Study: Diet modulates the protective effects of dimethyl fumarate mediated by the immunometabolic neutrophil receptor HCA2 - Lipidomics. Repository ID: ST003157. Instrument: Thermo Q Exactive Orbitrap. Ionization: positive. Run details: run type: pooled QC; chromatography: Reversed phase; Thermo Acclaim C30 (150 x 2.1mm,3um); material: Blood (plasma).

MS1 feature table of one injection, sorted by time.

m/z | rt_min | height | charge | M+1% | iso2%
1662.150 | 9.62 | 3.8e6 | 1 | 90 | 47
1693.122 | 9.62 | 3.5e6 | 1 | 88 | -
753.556 | 9.62 | 3.2e6 | - | - | -
1645.119 | 9.62 | 2.1e6 | 1 | 101 | 66
1576.165 | 9.62 | 1.9e6 | - | - | -
1684.134 | 9.62 | 1.8e6 | 1 | 73 | -
753.522 | 9.62 | 1.8e6 | - | - | -
1600.163 | 9.62 | 1.8e6 | - | - | -
751.600 | 9.62 | 1.7e6 | - | - | -
784.645 | 9.62 | 1.5e6 | 1 | 63 | -
1578.161 | 9.62 | 1.3e6 | - | - | -
1604.161 | 9.62 | 1.2e6 | 1 | 95 | 67
1580.161 | 9.62 | 1.1e6 | - | - | -
1556.167 | 9.62 | 1.1e6 | 1 | 62 | 108
341.304 | 9.62 | 1.1e6 | - | - | -
1649.140 | 9.62 | 7.0e5 | 1 | 103 | -
1654.627 | 9.62 | 6.0e5 | - | - | -
1680.133 | 9.62 | 4.7e5 | - | - | -
742.538 | 9.69 | 5.1e6 | 1 | 51 | 14
601.519 | 9.69 | 2.5e6 | 1 | 47 | -
1818.083 | 9.69 | 1.7e6 | 1 | 86 | 54
1551.154 | 9.69 | 1.4e6 | 1 | 63 | -
1739.104 | 9.69 | 1.2e6 | 1 | 109 | 87
999.514 | 9.69 | 1.2e6 | 1 | 46 | -
1840.064 | 9.69 | 9.9e5 | 1 | 90 | 64
1654.129 | 9.69 | 9.2e5 | - | - | -
716.557 | 9.69 | 8.5e5 | - | - | -
785.685 | 9.69 | 7.4e5 | - | - | -
1666.633 | 9.69 | 6.9e5 | - | - | -
1705.118 | 9.69 | 5.5e5 | 1 | 103 | 98
1246.350 | 9.69 | 5.3e5 | - | - | -
1701.122 | 9.69 | 4.3e5 | - | - | -
931.526 | 9.74 | 3.6e6 | 1 | 49 | -
768.550 | 9.74 | 2.0e6 | - | - | -
1715.104 | 9.74 | 1.8e6 | 1 | 112 | -
1223.861 | 9.74 | 1.2e6 | - | - | -
1574.147 | 9.74 | 1.1e6 | 1 | 87 | -
1211.358 | 9.74 | 1.1e6 | 1 | 57 | -
1235.362 | 9.74 | 6.6e5 | 2 | 82 | -
1624.156 | 9.74 | 5.2e5 | - | - | -
788.556 | 9.78 | 5.3e6 | 1 | 49 | 14
814.570 | 9.78 | 1.4e6 | - | - | -
774.545 | 9.78 | 1.2e6 | - | - | -
840.587 | 9.78 | 1.2e6 | - | - | -
1581.164 | 9.78 | 1.0e6 | - | - | -
1211.864 | 9.78 | 7.9e5 | 2 | 79 | -
1224.368 | 9.78 | 6.8e5 | - | - | -
1067.506 | 9.78 | 4.2e5 | - | - | -
915.545 | 9.78 | 3.6e5 | - | - | -
692.559 | 9.84 | 3.7e6 | 1 | 42 | -
924.571 | 9.84 | 1.5e6 | 1 | 65 | -
1603.156 | 9.84 | 1.1e6 | - | - | -
796.524 | 9.84 | 6.0e5 | - | - | -
1660.139 | 9.84 | 5.3e5 | - | - | -
1692.104 | 9.84 | 5.3e5 | - | - | -
577.519 | 9.84 | 3.5e5 | - | - | -
880.591 | 9.89 | 5.2e6 | 1 | 56 | -
829.619 | 9.89 | 5.0e6 | 1 | 46 | 10
885.546 | 9.89 | 3.5e6 | - | - | -
886.552 | 9.89 | 3.4e6 | - | - | -
863.563 | 9.89 | 2.3e6 | - | - | -
907.529 | 9.89 | 2.0e6 | 1 | 47 | -
844.584 | 9.89 | 1.7e6 | - | - | -
975.518 | 9.89 | 8.8e5 | 1 | 55 | -
828.549 | 9.89 | 4.7e5 | - | - | -
897.606 | 9.89 | 4.6e5 | - | - | -
1036.544 | 9.89 | 3.0e5 | - | - | -
954.541 | 9.89 | 2.8e5 | - | - | -
822.600 | 9.95 | 5.2e6 | 1 | 52 | 16
812.545 | 9.95 | 8.4e5 | 1 | 57 | -
804.612 | 9.95 | 5.0e5 | 1 | 82 | -
1439.046 | 9.95 | 4.7e5 | - | - | -
1043.505 | 9.95 | 4.3e5 | - | - | -
838.510 | 9.95 | 1.5e5 | - | - | -
495.266 | 9.99 | 5.1e6 | 1 | 29 | -
723.509 | 9.99 | 4.6e6 | - | - | -
766.539 | 9.99 | 4.2e6 | 1 | 51 | -
722.503 | 9.99 | 3.9e6 | - | - | -
718.575 | 9.99 | 3.5e6 | 1 | 46 | -
711.566 | 9.99 | 3.4e6 | 1 | 47 | -
721.507 | 9.99 | 3.0e6 | - | - | -
726.463 | 9.99 | 2.9e6 | 1 | 57 | 15
1197.881 | 9.99 | 2.4e6 | 1 | 72 | -
1325.901 | 9.99 | 2.4e6 | 1 | 93 | 51
708.512 | 9.99 | 2.3e6 | 1 | 51 | 13
570.547 | 9.99 | 2.1e6 | 1 | 42 | -
1469.014 | 9.99 | 1.7e6 | 1 | 104 | 62
1384.951 | 9.99 | 1.5e6 | 1 | 88 | 50
625.519 | 9.99 | 1.3e6 | 1 | 40 | -
1495.027 | 9.99 | 9.5e5 | 1 | 85 | 47
439.203 | 9.99 | 8.4e5 | 1 | 24 | -
844.623 | 9.99 | 8.0e5 | 1 | 44 | -
736.543 | 9.99 | 7.7e5 | 1 | 61 | -
1442.997 | 9.99 | 6.9e5 | - | - | -
1371.961 | 9.99 | 6.7e5 | - | - | -
667.445 | 9.99 | 6.4e5 | - | - | -
788.519 | 9.99 | 6.1e5 | 1 | 56 | -
1481.015 | 9.99 | 5.4e5 | 1 | 97 | -
810.500 | 9.99 | 5.3e5 | - | - | -
535.433 | 9.99 | 3.6e5 | - | - | -
